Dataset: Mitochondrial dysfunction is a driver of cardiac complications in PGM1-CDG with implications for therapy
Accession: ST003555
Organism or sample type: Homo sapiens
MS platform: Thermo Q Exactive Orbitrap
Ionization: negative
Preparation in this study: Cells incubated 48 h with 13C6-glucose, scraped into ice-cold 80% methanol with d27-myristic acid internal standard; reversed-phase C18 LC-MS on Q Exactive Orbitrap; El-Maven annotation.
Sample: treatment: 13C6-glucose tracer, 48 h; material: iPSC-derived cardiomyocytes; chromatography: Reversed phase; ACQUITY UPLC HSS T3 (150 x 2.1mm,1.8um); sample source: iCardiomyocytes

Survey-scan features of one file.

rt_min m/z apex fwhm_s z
21.74 158.119 6.2e6 40 -
21.74 173.082 4.9e6 16 -
21.75 216.124 1.8e6 15 1
21.76 286.166 1.9e6 25 -
21.77 271.155 9.8e5 24 -
21.77 174.085 4.3e5 15 -
21.80 184.098 8.5e6 16 1
21.82 147.030 6.2e5 11 -
21.85 172.106 5.2e5 19 -
21.88 171.103 5.2e6 20 -
21.88 200.129 2.6e6 34 -
21.88 219.143 8.4e5 169 -
21.90 156.103 1.3e7 7 -
21.90 240.070 7.4e5 13 -
21.90 371.255 4.7e5 14 -
21.91 294.132 9.2e5 14 1
21.91 168.103 6.3e5 31 -
21.91 147.030 5.9e5 5 -
21.92 130.944 1.6e7 19 -
21.92 128.108 3.1e6 16 1
21.92 352.158 1.0e6 90 -
21.92 204.124 4.9e5 184 -
21.93 114.092 9.7e5 48 -
21.93 422.203 5.9e5 13 -
21.96 192.139 8.0e5 23 -
21.97 198.114 2.0e6 43 -
21.99 441.297 1.9e6 13 1
21.99 317.207 1.1e6 19 1
22.00 388.270 7.6e5 21 1
22.01 316.176 6.9e5 30 -
22.02 264.137 8.3e5 21 -
22.03 274.166 2.8e6 23 -
22.04 573.116 3.4e6 12 1
22.04 595.098 4.7e5 13 -
22.06 209.118 7.1e5 17 -
22.07 575.112 4.5e5 13 -
22.08 342.228 2.2e6 17 1
22.09 218.140 7.4e6 183 -
22.09 223.145 1.3e6 25 -
22.13 116.929 1.2e7 23 -
22.13 147.030 7.3e5 15 -
22.14 282.207 7.8e5 28 1
22.18 130.944 1.5e7 4 -
22.22 240.124 3.4e6 22 -
22.22 174.114 2.7e6 17 1
22.22 232.155 7.4e5 24 -
22.23 325.249 1.4e6 23 1
22.24 272.186 1.4e7 19 1
22.24 212.166 3.1e6 20 -
22.24 316.212 4.8e5 38 -
22.26 302.261 4.6e5 7 -
22.27 116.929 9.7e6 2 -
22.27 185.082 2.2e6 16 1
22.28 196.062 7.6e5 14 -
22.28 199.098 6.5e5 25 -
22.29 268.119 2.2e6 17 1
22.29 258.171 9.7e5 21 1
22.29 513.428 8.0e5 13 -
22.29 87.046 5.1e5 2 -
22.30 100.077 6.5e5 31 -
22.31 158.119 7.0e6 150 -
22.31 141.092 6.6e6 54 -
22.31 286.238 4.8e6 25 1
22.31 314.233 5.7e5 16 1
22.31 154.124 5.6e5 20 -
22.31 207.150 4.4e5 20 -
22.31 213.169 4.3e5 19 -
22.32 142.087 2.5e6 25 -
22.34 130.944 1.6e7 9 -
22.34 529.423 6.1e5 19 1
22.34 357.311 4.4e5 42 -
22.35 154.087 3.7e6 17 1
22.37 227.176 2.0e6 28 -
22.37 353.280 6.7e5 17 1
22.37 510.329 5.3e5 19 -
22.38 307.112 1.7e6 13 1
22.38 382.257 4.3e5 20 -
22.40 168.989 1.6e6 10 -
22.40 147.030 6.5e5 18 -
22.41 116.929 1.1e7 31 -
22.41 125.061 2.7e6 41 -
22.41 201.124 1.5e6 17 1
22.41 231.171 1.0e6 20 -
22.41 212.979 8.8e5 10 -
22.42 226.108 5.9e5 36 -
22.49 130.944 1.5e7 5 -
22.55 130.944 1.5e7 7 -
22.55 240.124 2.2e6 8 -
22.55 314.270 1.0e6 16 1
22.55 274.129 6.2e5 27 -
22.58 237.161 9.7e5 16 1
22.58 254.085 8.8e5 19 -
22.61 213.124 1.0e6 13 1
22.63 274.202 2.2e6 33 1
22.64 256.119 8.7e5 19 -
22.67 270.080 4.7e5 10 -
22.68 130.944 1.6e7 13 -
22.69 209.166 1.5e7 20 1
22.70 242.176 5.5e5 25 -
22.73 269.187 5.0e5 28 -
22.74 271.247 1.3e6 19 -
22.76 260.150 6.7e6 14 1
22.76 131.035 1.5e6 15 -
22.77 185.130 1.8e6 17 1
22.77 224.166 7.9e5 18 -
22.78 228.160 1.0e7 21 1
22.78 270.244 7.4e6 20 -
22.78 223.020 2.0e6 168 -
22.78 209.130 5.8e5 18 -
22.78 278.176 4.6e5 19 -
22.79 141.092 1.0e7 16 -
22.79 284.186 3.2e6 14 1
22.82 284.223 7.2e6 18 1
22.85 141.092 1.4e7 3 -
22.86 183.103 2.4e6 14 -
22.89 402.249 4.3e5 12 -
22.90 214.145 1.2e7 13 1
22.90 142.095 1.5e6 24 -
22.90 113.061 1.3e6 16 -
22.91 242.140 7.9e6 15 1
22.91 210.077 2.1e6 12 1
22.91 302.160 1.7e6 15 1
22.91 153.056 1.1e6 16 -
22.91 330.155 6.2e5 13 -
22.91 356.207 1.4e6 17 1
22.91 278.116 1.0e6 13 -
22.91 164.108 7.9e5 16 -
22.94 258.134 2.8e6 17 1
22.96 73.030 2.0e6 6 -
22.96 230.176 6.0e5 24 -
22.97 343.259 1.7e6 16 -
22.97 373.083 5.2e5 9 -
22.99 307.112 9.5e6 11 1
22.99 351.101 1.5e6 11 1
22.99 229.134 6.4e5 12 -
23.00 270.134 2.5e6 23 1
23.00 156.139 9.2e5 16 -
23.00 471.271 5.3e5 12 -
23.00 288.145 4.4e5 17 -
23.02 365.117 7.5e5 14 -
23.02 285.254 5.9e5 31 -
23.02 340.304 5.4e5 22 -
23.03 130.944 1.6e7 6 -
23.03 328.049 4.7e5 11 -
23.05 73.030 1.0e7 4 -
23.05 294.132 4.5e6 13 1
23.05 427.318 6.4e5 20 -
23.06 455.276 3.7e6 9 1
23.06 441.297 1.7e6 13 -
23.06 385.307 1.1e6 22 -
23.06 447.248 9.3e5 6 1
23.06 422.302 6.1e5 13 -
23.06 376.135 5.4e5 13 -
23.07 425.265 7.7e6 9 1
23.07 552.439 3.6e6 11 1
23.07 422.203 2.3e6 13 1
23.07 511.339 1.9e6 13 1
23.07 375.278 6.3e5 22 1
23.07 441.261 5.3e5 11 -
23.07 372.239 5.1e5 13 -
23.07 457.292 5.0e5 13 -
23.07 499.303 4.7e5 26 -
23.08 73.030 1.3e7 9 1
23.08 240.124 2.1e6 70 -
23.08 157.106 1.1e6 15 -
23.08 168.139 6.6e5 15 -
23.08 566.418 5.2e5 14 1
23.09 399.322 1.2e7 21 1
23.09 339.301 2.5e6 21 -
23.09 371.254 8.7e5 13 -
23.09 213.127 4.9e5 11 -
23.11 442.300 4.5e5 12 -
23.11 299.205 4.3e5 13 -
23.12 546.228 9.5e5 7 1
23.12 212.135 7.2e5 14 -
23.12 99.009 4.6e5 13 -
23.13 159.103 1.1e7 70 -
23.14 192.049 1.2e7 10 1
23.14 116.929 1.1e7 45 -
23.14 289.101 2.4e6 10 1
23.14 667.190 1.6e6 6 1
23.14 147.030 7.3e5 230 -
23.15 127.077 7.8e6 20 1
23.15 433.017 1.3e6 7 1
23.15 285.182 8.8e5 31 1
23.15 498.318 4.4e5 12 -
23.15 415.094 7.4e5 10 -
23.15 689.172 4.6e5 9 -
23.16 165.056 5.0e5 11 -
23.18 128.108 8.5e6 3 -
23.18 413.338 4.5e5 21 -
23.19 226.137 8.7e5 9 -
23.20 353.280 9.2e6 20 1
23.20 238.145 3.5e6 21 -
23.21 286.129 4.6e5 39 -
23.22 298.165 1.7e6 18 -
23.22 209.106 9.8e5 18 -
23.22 220.134 6.2e5 14 -
23.23 353.048 8.2e6 10 1
23.24 439.281 5.7e6 10 1
